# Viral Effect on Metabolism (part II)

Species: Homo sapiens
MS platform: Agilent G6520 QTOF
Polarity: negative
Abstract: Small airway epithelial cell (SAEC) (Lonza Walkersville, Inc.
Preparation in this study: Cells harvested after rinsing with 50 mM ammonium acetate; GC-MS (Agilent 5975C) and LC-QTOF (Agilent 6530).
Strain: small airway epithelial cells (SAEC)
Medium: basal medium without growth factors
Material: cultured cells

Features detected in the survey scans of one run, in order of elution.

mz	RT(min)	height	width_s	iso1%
176.984	13.29	1.1e3	14	-
195.037	13.29	1.1e3	26	-
780.028	13.30	1.2e3	385	-
471.261	13.32	1.5e3	9	-
182.044	13.34	2.1e3	8	-
232.922	13.34	1.1e3	9	-
432.263	13.35	2.0e3	15	-
230.993	13.35	1.8e3	38	-
391.243	13.35	1.6e3	5	-
260.883	13.35	1.2e3	10	-
406.245	13.35	1.1e3	11	-
531.298	13.35	1.1e3	8	-
474.272	13.37	1.7e3	36	-
351.092	13.37	1.2e3	10	-
397.150	13.37	1.1e3	14	-
665.336	13.37	1.1e3	10	-
174.957	13.39	1.7e3	82	-
591.330	13.39	1.7e3	12	-
470.253	13.40	2.0e3	86	-
501.269	13.40	1.4e3	5	-
472.255	13.40	1.4e3	9	-
471.268	13.40	1.3e3	11	-
273.240	13.40	1.2e3	38	-
497.274	13.42	1.4e3	15	52
375.183	13.42	1.3e3	22	-
661.368	13.42	1.2e3	73	-
388.132	13.42	1.2e3	7	-
297.200	13.42	1.2e3	20	-
503.278	13.44	1.9e3	55	-
635.359	13.44	1.8e3	45	-
881.025	13.44	1.3e3	209	-
318.148	13.44	1.2e3	30	-
531.291	13.44	1.2e3	27	-
154.916	13.45	2.6e3	17	-
462.279	13.45	1.5e3	44	-
502.252	13.45	1.3e3	31	-
529.283	13.47	1.4e3	84	-
430.245	13.47	1.2e3	58	-
365.109	13.47	1.1e3	18	-
263.102	13.50	1.6e3	16	-
339.033	13.50	1.4e3	20	-
130.995	13.50	1.1e3	12	-
365.232	13.52	1.9e3	32	29
195.036	13.52	1.3e3	10	-
156.947	13.52	1.3e3	11	-
95.963	13.52	1.2e3	22	-
78.959	13.54	2.8e3	14	-
417.269	13.54	2.3e3	83	-
488.282	13.54	2.3e3	81	-
638.951	13.54	2.1e3	10	-
255.025	13.54	1.7e3	83	-
513.290	13.54	1.7e3	32	-
165.024	13.54	1.5e3	7	-
583.350	13.54	1.4e3	29	-
517.283	13.55	2.0e3	84	-
260.007	13.55	1.5e3	10	-
262.075	13.55	1.5e3	23	-
530.966	13.57	2.0e3	12	-
347.211	13.57	1.9e3	83	29
474.265	13.57	1.5e3	25	-
232.921	13.57	1.4e3	9	-
167.036	13.57	1.1e3	16	-
588.955	13.59	3.0e3	10	-
463.290	13.59	2.4e3	9	-
310.877	13.59	1.1e3	18	-
180.952	13.59	1.1e3	61	-
275.106	13.60	1.7e3	33	-
278.047	13.60	1.2e3	10	-
533.265	13.60	1.2e3	10	-
673.477	13.60	1.1e3	10	-
480.968	13.62	2.1e3	11	-
501.269	13.62	1.1e3	9	-
432.265	13.64	2.2e3	74	-
609.354	13.64	1.9e3	91	-
471.263	13.64	1.7e3	34	-
326.851	13.64	1.6e3	76	-
280.986	13.64	1.3e3	20	-
286.047	13.64	1.1e3	36	-
473.283	13.65	3.4e3	85	-
377.188	13.65	1.2e3	12	-
461.286	13.67	3.3e3	82	-
460.302	13.67	1.7e3	22	-
645.447	13.67	1.2e3	10	-
491.279	13.67	1.2e3	41	-
538.958	13.69	2.3e3	14	-
515.292	13.69	2.2e3	37	-
430.972	13.69	2.1e3	17	-
60.994	13.69	1.9e3	78	-
446.250	13.69	1.7e3	7	-
490.292	13.69	1.3e3	6	-
516.292	13.69	1.2e3	44	-
365.107	13.69	1.1e3	10	-
327.015	13.69	1.1e3	11	-
591.335	13.70	1.9e3	85	-
145.098	13.70	1.8e3	28	-
248.048	13.70	1.5e3	34	-
217.101	13.70	1.2e3	38	-
540.314	13.70	1.1e3	15	-
495.270	13.70	1.1e3	7	-
404.231	13.72	1.3e3	26	-
